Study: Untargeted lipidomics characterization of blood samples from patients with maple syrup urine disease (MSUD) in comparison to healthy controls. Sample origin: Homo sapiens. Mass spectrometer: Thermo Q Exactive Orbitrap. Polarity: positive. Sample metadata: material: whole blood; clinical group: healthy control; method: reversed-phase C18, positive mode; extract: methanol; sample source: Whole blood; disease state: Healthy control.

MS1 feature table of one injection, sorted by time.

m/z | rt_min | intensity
274.1711 | 0.11 | 9.2e3
303.2320 | 0.11 | 8.6e3
275.2778 | 0.11 | 7.0e3
482.4055 | 0.11 | 6.7e3
282.2794 | 0.11 | 6.6e3
238.0932 | 0.12 | 1.1e4
180.1385 | 0.12 | 1.0e4
289.1627 | 0.12 | 9.5e3
242.1388 | 0.12 | 7.5e3
249.1699 | 0.12 | 6.7e3
265.2164 | 0.12 | 9.1e3
205.1107 | 0.13 | 7.1e3
177.1276 | 0.15 | 8.3e3
366.3735 | 0.15 | 8.3e3
164.9303 | 0.23 | 2.8e5
430.9344 | 0.23 | 2.3e5
189.1599 | 0.25 | 3.6e5
158.9222 | 0.25 | 3.0e5
216.0149 | 0.25 | 2.3e5
208.9728 | 0.25 | 1.9e5
638.8609 | 0.27 | 3.6e5
540.8833 | 0.27 | 3.4e5
530.9819 | 0.27 | 3.3e5
210.8729 | 0.27 | 3.3e5
494.9644 | 0.27 | 3.2e5
620.8881 | 0.27 | 3.1e5
198.8761 | 0.27 | 3.0e5
542.8842 | 0.27 | 2.9e5
256.9826 | 0.27 | 2.9e5
326.9049 | 0.27 | 2.8e5
574.8289 | 0.27 | 2.6e5
168.9490 | 0.27 | 2.5e5
312.8451 | 0.27 | 2.5e5
718.8641 | 0.27 | 2.4e5
644.7654 | 0.27 | 2.2e5
231.9887 | 0.27 | 2.0e5
558.8561 | 0.27 | 2.0e5
234.8339 | 0.27 | 1.8e5
364.8602 | 0.27 | 1.5e5
348.9286 | 0.27 | 1.4e5
402.8162 | 0.27 | 1.2e5
162.8995 | 0.29 | 3.9e5
608.9147 | 0.29 | 3.9e5
684.7835 | 0.29 | 3.8e5
602.7807 | 0.29 | 3.8e5
552.8093 | 0.29 | 3.8e5
342.8790 | 0.29 | 3.6e5
736.8368 | 0.29 | 3.4e5
686.7833 | 0.29 | 3.4e5
376.8581 | 0.29 | 3.3e5
628.9584 | 0.29 | 3.3e5
700.8415 | 0.29 | 3.3e5
624.8888 | 0.29 | 3.2e5
506.8016 | 0.29 | 3.1e5
444.9104 | 0.29 | 3.1e5
732.7884 | 0.29 | 3.0e5
362.9048 | 0.29 | 3.0e5
938.8632 | 0.29 | 3.0e5
604.7790 | 0.29 | 2.9e5
180.9664 | 0.29 | 2.9e5
470.8636 | 0.29 | 2.9e5
706.8911 | 0.29 | 2.8e5
744.9074 | 0.29 | 2.7e5
504.8873 | 0.29 | 2.7e5
922.8890 | 0.29 | 2.7e5
650.7861 | 0.29 | 2.5e5
372.8293 | 0.29 | 2.5e5
474.8353 | 0.29 | 2.5e5
972.8104 | 0.29 | 2.5e5
500.8956 | 0.29 | 2.4e5
696.8502 | 0.29 | 2.4e5
824.9118 | 0.29 | 2.4e5
782.7599 | 0.29 | 2.4e5
956.8359 | 0.29 | 2.3e5
136.9346 | 0.29 | 2.3e5
408.8242 | 0.29 | 2.3e5
646.9309 | 0.29 | 2.2e5
278.8810 | 0.29 | 2.2e5
930.7919 | 0.29 | 2.2e5
476.8521 | 0.29 | 2.1e5
1052.8148 | 0.29 | 2.1e5
493.1822 | 0.29 | 2.1e5
446.9482 | 0.29 | 2.0e5
784.7599 | 0.29 | 1.9e5
155.7831 | 0.29 | 1.9e5
146.0189 | 0.29 | 1.8e5
334.8083 | 0.29 | 1.8e5
318.8786 | 0.29 | 1.8e5
136.9358 | 0.29 | 1.7e5
411.2964 | 0.29 | 1.7e5
948.7661 | 0.29 | 1.6e5
360.8840 | 0.29 | 1.6e5
304.9224 | 0.29 | 1.3e5
970.8100 | 0.31 | 3.3e5
614.8475 | 0.31 | 3.3e5
808.8031 | 0.31 | 3.1e5
392.8323 | 0.31 | 3.0e5
302.9048 | 0.31 | 3.0e5
598.8735 | 0.31 | 2.9e5
418.8928 | 0.31 | 2.9e5
516.8699 | 0.31 | 2.9e5
238.9135 | 0.31 | 2.7e5
864.7638 | 0.31 | 2.5e5
842.8843 | 0.31 | 2.4e5
136.9456 | 0.31 | 2.0e5
140.9364 | 0.31 | 1.8e5
286.9307 | 0.31 | 1.6e5
580.8631 | 0.31 | 1.2e5
223.0246 | 0.33 | 2.9e5
552.3295 | 0.33 | 2.2e5
228.1960 | 0.33 | 2.0e5
550.2773 | 0.33 | 2.0e5
209.0089 | 0.33 | 1.9e5
498.8598 | 0.33 | 1.3e5
437.1937 | 0.35 | 3.8e5
389.1493 | 0.35 | 3.2e5
278.9517 | 0.35 | 2.3e5
207.0508 | 0.35 | 1.8e5
360.9559 | 0.35 | 1.5e5
376.9297 | 0.35 | 1.5e5
266.1517 | 0.35 | 8.2e4
344.9813 | 0.35 | 7.5e4
280.9496 | 0.35 | 7.1e4
389.1725 | 0.38 | 3.1e5
295.2269 | 0.38 | 2.8e5
330.2638 | 0.38 | 2.7e5
373.1763 | 0.38 | 2.4e5
277.2163 | 0.38 | 2.3e5
335.2196 | 0.38 | 2.1e5
288.9484 | 0.38 | 7.4e4
578.3086 | 0.38 | 5.9e4
177.0611 | 0.38 | 4.9e4
262.9778 | 0.40 | 1.0e5
319.2268 | 0.40 | 7.7e4
347.1832 | 0.40 | 6.6e4
311.1255 | 0.40 | 5.8e4
378.9592 | 0.40 | 5.8e4
372.0714 | 0.40 | 5.4e4
329.1495 | 0.40 | 4.7e4
359.2196 | 0.40 | 4.7e4
147.1129 | 0.42 | 2.7e5
400.2695 | 0.42 | 2.0e5
419.1831 | 0.42 | 1.8e5
445.1987 | 0.42 | 1.5e5
375.1931 | 0.42 | 1.3e5
405.2245 | 0.42 | 1.1e5
429.2403 | 0.42 | 1.0e5
301.2163 | 0.42 | 8.6e4
365.2322 | 0.42 | 8.4e4
347.2215 | 0.42 | 7.1e4
519.1763 | 0.42 | 7.1e4
585.2707 | 0.42 | 6.2e4
316.0696 | 0.42 | 5.7e4
354.2639 | 0.42 | 5.2e4
349.0180 | 0.42 | 4.8e4
383.2427 | 0.42 | 4.3e4
317.0644 | 0.42 | 4.0e4
447.2145 | 0.44 | 2.1e5
289.1412 | 0.44 | 1.4e5
350.0155 | 0.44 | 1.3e5
133.0973 | 0.44 | 9.0e4
440.3371 | 0.44 | 7.9e4
465.2252 | 0.44 | 7.9e4
317.1150 | 0.44 | 7.6e4
415.1885 | 0.44 | 5.4e4
349.1777 | 0.44 | 5.3e4
353.2089 | 0.44 | 4.9e4
365.1727 | 0.44 | 4.5e4
148.0605 | 0.44 | 4.3e4
348.0705 | 0.44 | 3.9e4
157.0457 | 0.44 | 3.9e4
206.0275 | 0.44 | 2.9e4
337.2362 | 0.44 | 2.6e4
324.0997 | 0.46 | 2.9e5
266.9666 | 0.46 | 2.6e5
574.2912 | 0.46 | 2.0e5
572.2746 | 0.46 | 9.5e4
423.2147 | 0.46 | 9.0e4
379.1882 | 0.46 | 7.8e4
267.0994 | 0.46 | 4.5e4
352.1028 | 0.46 | 3.1e4
371.1617 | 0.46 | 3.0e4
206.9822 | 0.46 | 3.0e4
425.1363 | 0.46 | 2.9e4
327.1205 | 0.46 | 2.9e4
241.1546 | 0.46 | 2.6e4
269.1284 | 0.48 | 2.8e5
476.2772 | 0.48 | 2.0e5
536.3349 | 0.48 | 1.7e5
381.2039 | 0.48 | 1.5e5
403.1881 | 0.48 | 1.3e5
534.2823 | 0.48 | 1.2e5
469.1623 | 0.48 | 1.1e5
534.3183 | 0.48 | 9.4e4
346.0096 | 0.48 | 9.1e4
322.9929 | 0.48 | 8.3e4
428.0370 | 0.48 | 6.6e4
467.1679 | 0.48 | 6.1e4
438.3216 | 0.48 | 5.1e4
397.1770 | 0.48 | 4.5e4
516.2717 | 0.48 | 4.4e4
297.1335 | 0.48 | 4.3e4
309.1099 | 0.48 | 4.2e4
190.0032 | 0.48 | 3.4e4
277.0839 | 0.48 | 3.2e4
255.0994 | 0.48 | 3.0e4
323.1256 | 0.48 | 2.2e4
204.1231 | 0.48 | 2.1e4
367.1518 | 0.48 | 1.9e4
867.3713 | 0.50 | 3.6e5
233.0787 | 0.50 | 2.8e5
570.2465 | 0.50 | 1.4e5
341.0704 | 0.50 | 9.9e4
492.2721 | 0.50 | 8.3e4
231.0994 | 0.50 | 6.3e4
562.3137 | 0.50 | 5.8e4
576.3072 | 0.50 | 4.6e4
614.1616 | 0.50 | 3.7e4
307.0835 | 0.50 | 3.2e4
431.2062 | 0.50 | 3.2e4
430.2438 | 0.50 | 2.8e4
360.2742 | 0.50 | 2.4e4
281.0788 | 0.50 | 2.3e4
295.0944 | 0.50 | 2.3e4
352.2480 | 0.50 | 2.1e4
502.3163 | 0.53 | 2.2e5
488.3006 | 0.53 | 8.5e4
460.2689 | 0.53 | 7.2e4
353.0787 | 0.53 | 5.5e4
167.0486 | 0.53 | 4.6e4
516.3321 | 0.53 | 3.9e4
500.3000 | 0.53 | 3.7e4
474.2847 | 0.53 | 3.2e4
301.1413 | 0.53 | 2.1e4
290.1446 | 0.53 | 1.9e4
449.2302 | 0.55 | 2.5e5
343.2955 | 0.55 | 1.6e5
351.0994 | 0.55 | 1.2e5
185.0822 | 0.55 | 4.3e4
560.3342 | 0.55 | 3.8e4
240.2322 | 0.55 | 3.7e4
283.0943 | 0.55 | 3.6e4
341.0036 | 0.55 | 3.4e4
271.2267 | 0.55 | 3.1e4
285.1096 | 0.55 | 2.0e4
311.0893 | 0.55 | 1.9e4
309.1824 | 0.55 | 1.9e4
297.1464 | 0.55 | 1.8e4
500.2773 | 0.57 | 1.7e5
312.1593 | 0.57 | 7.7e4
428.3007 | 0.57 | 6.7e4
352.2248 | 0.57 | 5.8e4
839.3528 | 0.57 | 5.2e4
315.0837 | 0.57 | 4.0e4
431.3159 | 0.57 | 3.9e4
195.1018 | 0.57 | 3.9e4
526.2933 | 0.57 | 3.9e4
299.1389 | 0.57 | 3.3e4
442.3531 | 0.57 | 3.2e4
325.2374 | 0.57 | 2.6e4
363.1933 | 0.57 | 2.6e4
317.1362 | 0.57 | 2.4e4
146.1177 | 0.57 | 1.9e4
169.0375 | 0.57 | 1.8e4
385.1626 | 0.57 | 1.8e4
367.2382 | 0.59 | 1.6e5
538.3509 | 0.59 | 1.2e5
445.2466 | 0.59 | 1.2e5
434.2079 | 0.59 | 1.0e5
333.1827 | 0.59 | 9.3e4
404.2197 | 0.59 | 8.9e4
474.2986 | 0.59 | 6.3e4
429.2040 | 0.59 | 2.7e4
303.1208 | 0.59 | 1.8e4
301.2851 | 0.61 | 2.8e5
437.1937 | 0.61 | 2.3e5
496.3038 | 0.61 | 2.1e5
339.2411 | 0.61 | 2.0e5
546.3211 | 0.61 | 1.8e5
295.2269 | 0.61 | 1.7e5
478.2932 | 0.61 | 1.6e5
281.1385 | 0.61 | 1.5e5
277.2164 | 0.61 | 1.3e5
158.1653 | 0.61 | 1.1e5
189.0525 | 0.61 | 7.7e4
551.1447 | 0.61 | 4.1e4
331.2267 | 0.61 | 4.0e4
460.2829 | 0.61 | 4.0e4
535.1708 | 0.61 | 3.5e4
140.0683 | 0.61 | 3.2e4
367.2483 | 0.61 | 3.1e4
512.3354 | 0.61 | 2.8e4
542.3092 | 0.61 | 2.4e4
235.1695 | 0.61 | 1.6e4
494.2881 | 0.64 | 1.3e5
467.1833 | 0.64 | 4.5e4
518.2877 | 0.64 | 4.2e4
389.2300 | 0.64 | 4.0e4
397.2011 | 0.64 | 3.6e4
135.0806 | 0.64 | 3.0e4
370.2955 | 0.64 | 2.9e4
487.2811 | 0.64 | 2.7e4
271.2745 | 0.64 | 2.2e4
612.1837 | 0.64 | 1.9e4
502.2926 | 0.64 | 1.8e4
378.2406 | 0.66 | 1.6e5
480.3092 | 0.66 | 7.0e4
186.0795 | 0.66 | 5.8e4
407.1386 | 0.66 | 3.4e4
226.1096 | 0.66 | 3.2e4
307.2269 | 0.66 | 2.1e4
247.0944 | 0.66 | 2.1e4
444.3687 | 0.66 | 1.6e4
223.0638 | 0.68 | 1.7e5
303.2320 | 0.68 | 7.5e4
524.3717 | 0.68 | 5.9e4
544.3036 | 0.68 | 3.7e4
283.1215 | 0.68 | 3.6e4
359.1965 | 0.68 | 2.7e4
264.0904 | 0.68 | 2.3e4
373.3227 | 0.68 | 2.2e4
759.2226 | 0.68 | 2.1e4
309.2063 | 0.68 | 1.8e4
407.2200 | 0.70 | 9.5e4
384.2746 | 0.70 | 7.4e4
285.2903 | 0.70 | 3.4e4
351.2533 | 0.70 | 2.9e4
333.2425 | 0.70 | 2.6e4
528.3092 | 0.72 | 5.7e4
987.4603 | 0.72 | 5.5e4
464.3148 | 0.72 | 3.7e4
522.3560 | 0.72 | 2.1e4
572.3371 | 0.72 | 2.0e4
169.1225 | 0.72 | 1.7e4
957.4504 | 0.74 | 5.0e4
386.2903 | 0.74 | 2.1e4
973.4440 | 0.74 | 2.1e4
366.2409 | 0.74 | 2.0e4
396.3111 | 0.74 | 1.4e4
297.2427 | 0.77 | 2.8e5
279.2321 | 0.77 | 1.5e5
335.1985 | 0.77 | 1.1e5
319.2250 | 0.77 | 6.8e4
251.2371 | 0.77 | 5.3e4
183.1382 | 0.77 | 5.2e4
397.1779 | 0.77 | 2.9e4
425.3012 | 0.77 | 2.5e4
318.3006 | 0.77 | 1.6e4
129.1025 | 0.77 | 1.1e4
462.2981 | 0.79 | 1.4e5
349.2376 | 0.79 | 8.9e4
359.2219 | 0.79 | 5.2e4
339.2897 | 0.79 | 4.9e4
263.2371 | 0.79 | 3.4e4
200.2374 | 0.79 | 2.9e4
298.2742 | 0.79 | 2.3e4
321.2412 | 0.79 | 2.2e4
311.1644 | 0.79 | 2.1e4
1249.3581 | 0.79 | 2.1e4
203.1505 | 0.79 | 1.8e4
181.0861 | 0.79 | 1.6e4
343.2232 | 0.79 | 1.6e4
205.1107 | 0.79 | 1.4e4
137.1075 | 0.79 | 9.5e3
165.0511 | 0.81 | 3.2e5
225.1084 | 0.81 | 3.1e5
714.1544 | 0.81 | 1.3e5
546.2832 | 0.81 | 1.1e5
698.1802 | 0.81 | 8.1e4
563.2658 | 0.81 | 7.4e4
244.1031 | 0.81 | 6.1e4
206.0776 | 0.81 | 5.6e4
1231.3478 | 0.81 | 4.8e4
484.2546 | 0.81 | 3.8e4
183.0980 | 0.81 | 2.7e4
373.1213 | 0.81 | 2.3e4
736.1362 | 0.81 | 2.3e4
298.1875 | 0.81 | 2.3e4
361.2738 | 0.81 | 1.6e4
752.1097 | 0.81 | 1.6e4
262.1501 | 0.81 | 1.5e4
143.0554 | 0.81 | 1.4e4
128.0709 | 0.81 | 1.3e4
249.1852 | 0.81 | 1.2e4
614.1823 | 0.83 | 1.8e5
657.2036 | 0.83 | 1.2e5
202.0925 | 0.83 | 6.0e4
416.2678 | 0.83 | 5.2e4
336.3110 | 0.83 | 3.5e4
714.1893 | 0.83 | 1.8e4
570.2826 | 0.83 | 1.5e4
192.1385 | 0.83 | 1.4e4
237.1698 | 0.83 | 1.2e4
218.1390 | 0.83 | 1.0e4
384.3348 | 0.83 | 1.0e4
304.3001 | 0.85 | 3.8e5
460.2944 | 0.85 | 6.1e4
181.0285 | 0.85 | 4.8e4
227.1061 | 0.85 | 4.6e4
380.3374 | 0.85 | 2.9e4
